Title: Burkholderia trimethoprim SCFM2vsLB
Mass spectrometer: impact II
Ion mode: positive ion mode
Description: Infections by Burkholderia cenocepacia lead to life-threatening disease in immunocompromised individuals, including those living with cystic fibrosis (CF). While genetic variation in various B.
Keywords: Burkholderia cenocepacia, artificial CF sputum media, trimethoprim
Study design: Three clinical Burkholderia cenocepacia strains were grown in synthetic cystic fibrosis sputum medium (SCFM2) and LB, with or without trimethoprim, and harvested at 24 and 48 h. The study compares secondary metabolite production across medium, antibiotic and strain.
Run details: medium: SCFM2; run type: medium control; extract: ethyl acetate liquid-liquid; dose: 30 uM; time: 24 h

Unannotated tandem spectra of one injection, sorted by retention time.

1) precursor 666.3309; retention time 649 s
70.065   6; 120.081   17; 136.076   19; 233.166   4; 666.330   100

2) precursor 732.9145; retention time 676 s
72.081   38; 130.065   17; 159.092   100; 171.150   97; 199.145   98; 231.113   44; 248.141   34; 286.156   13

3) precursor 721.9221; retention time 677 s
86.096   9; 130.065   11; 132.081   8; 141.102   4; 159.092   100; 171.149   8; 187.087   7; 199.144   14; 231.113   41; 248.140   60; 272.177   15; 286.156   6; 298.213   4; 300.171   29; 361.224   7; 385.223   4; 399.241   6; 413.255   5; 484.292   4; 486.251   6; 498.309   3; 547.302   6; 597.375   3; 599.335   3; 660.386   4; 691.393   21

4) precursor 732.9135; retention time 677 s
72.081   33; 130.065   15; 159.092   100; 171.150   87; 199.144   93; 231.113   46; 248.140   26; 272.177   11; 300.172   12

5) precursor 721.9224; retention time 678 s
86.096   10; 130.065   13; 132.080   8; 159.091   100; 171.149   7; 187.086   6; 199.144   15; 231.113   40; 248.139   60; 272.176   16; 286.156   5; 298.213   5; 300.171   30; 361.223   7; 385.223   3; 399.240   7; 413.255   5; 484.292   4; 486.250   7; 547.305   7; 597.375   4; 599.333   3; 660.386   4; 691.392   21; 721.920   47

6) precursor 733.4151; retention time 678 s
72.081   43; 130.065   18; 159.092   100; 171.149   81; 199.144   96; 231.114   38; 272.177   9; 298.214   11

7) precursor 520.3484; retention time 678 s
84.044   7; 98.060   3; 126.055   29; 138.055   53; 144.066   16; 168.066   15; 186.076   21; 204.087   100

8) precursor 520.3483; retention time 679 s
84.044   11; 98.060   5; 126.055   44; 138.055   81; 144.066   26; 168.066   21; 186.076   24; 204.087   100

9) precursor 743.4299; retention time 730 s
72.080   33; 130.066   6; 141.102   5; 159.092   53; 231.113   20; 241.154   100; 248.139   35; 272.176   19; 300.171   37; 340.223   88; 413.255   10; 486.251   10; 526.302   16; 639.384   9; 712.401   11

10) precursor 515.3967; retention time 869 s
85.101   5; 112.028   100; 121.033   9; 231.143   35; 295.193   13; 350.257   58; 515.394   17

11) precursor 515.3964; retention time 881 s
71.085   3; 85.101   6; 112.028   30; 121.033   3; 131.001   14; 223.049   25; 231.143   41; 240.148   5; 295.195   21; 313.206   15; 331.216   8; 350.258   100; 387.242   21; 515.396   33

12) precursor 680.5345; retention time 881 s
231.143   9; 350.258   59; 350.760   25; 353.266   100; 354.269   14; 515.396   23

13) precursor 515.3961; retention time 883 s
71.085   3; 85.100   6; 112.028   26; 131.001   15; 223.049   24; 231.143   41; 240.149   4; 295.194   16; 313.205   15; 331.216   8; 350.258   100; 387.242   18; 515.395   34

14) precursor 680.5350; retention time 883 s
231.143   9; 350.258   59; 350.759   23; 353.266   100; 354.269   14; 515.396   21

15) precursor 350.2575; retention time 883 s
81.070   6; 95.085   11; 112.028   36; 131.001   83; 239.237   12; 295.195   52; 313.205   42; 331.215   24; 350.258   100

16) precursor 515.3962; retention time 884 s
71.085   3; 95.085   6; 112.028   39; 131.001   17; 223.048   32; 231.142   50; 240.149   7; 295.194   21; 313.205   18; 350.258   100; 387.242   23; 515.395   40

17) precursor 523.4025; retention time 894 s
281.178   100; 299.189   89; 317.200   59; 523.403   27

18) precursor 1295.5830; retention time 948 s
637.307   9; 659.288   100; 660.292   35; 974.948   4; 977.939   15; 1293.590   11; 1295.587   46

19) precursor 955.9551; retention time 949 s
581.244   31; 637.306   100

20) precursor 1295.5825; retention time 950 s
637.307   11; 659.288   100; 660.292   36; 974.941   5; 977.938   13; 1293.083   13; 1295.587   34

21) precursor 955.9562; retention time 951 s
581.244   31; 637.306   100

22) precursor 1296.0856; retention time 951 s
637.307   7; 659.288   100; 660.291   36; 661.294   8; 977.938   15; 1293.589   6; 1294.097   4

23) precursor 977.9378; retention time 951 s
637.307   7; 659.287   100; 660.292   35; 974.937   5; 977.938   53

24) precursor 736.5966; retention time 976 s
245.158   3; 378.289   33; 381.297   100; 557.442   16

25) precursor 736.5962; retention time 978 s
245.159   4; 378.289   34; 381.297   100; 557.441   15

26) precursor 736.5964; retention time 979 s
245.158   4; 378.289   35; 381.297   100; 557.442   15

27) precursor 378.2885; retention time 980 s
95.086   17; 131.001   100; 223.049   24; 323.226   53; 341.237   59; 359.247   37; 378.288   81

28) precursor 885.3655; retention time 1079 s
119.085   100; 313.195   4; 377.057   8; 649.213   8; 689.244   12; 767.287   7; 807.319   6; 885.367   88

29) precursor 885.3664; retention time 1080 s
119.085   100; 313.196   3; 377.056   11; 649.211   10; 689.240   10; 767.290   6; 807.321   6; 885.367   85

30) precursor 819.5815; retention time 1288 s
81.031   22; 87.044   29; 99.081   50; 108.086   28; 115.075   33; 117.091   100; 137.107   14; 157.122   29; 175.133   44; 186.124   22; 215.146   12; 233.175   31; 244.165   10; 291.218   12; 371.243   11; 380.248   10; 389.252   13; 409.267   14; 435.287   13; 438.289   17; 447.293   20; 467.310   17; 474.313   12; 496.331   16; 505.336   15; 525.353   11; 563.383   12; 819.582   18
